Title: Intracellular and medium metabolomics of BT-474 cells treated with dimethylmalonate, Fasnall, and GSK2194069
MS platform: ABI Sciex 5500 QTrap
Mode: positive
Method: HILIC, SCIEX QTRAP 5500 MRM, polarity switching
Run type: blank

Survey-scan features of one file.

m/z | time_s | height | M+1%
69.070 | 221 | 6.0e2 | -
69.070 | 242 | 5.2e2 | -
86.096 | 254 | 1.4e3 | -
69.070 | 264 | 6.0e2 | -
86.096 | 301 | 1.2e3 | -
69.070 | 317 | 6.9e2 | -
90.055 | 414 | 4.7e4 | -
76.039 | 435 | 1.3e4 | -
122.027 | 457 | 1.9e4 | -
60.080 | 565 | 5.7e2 | -
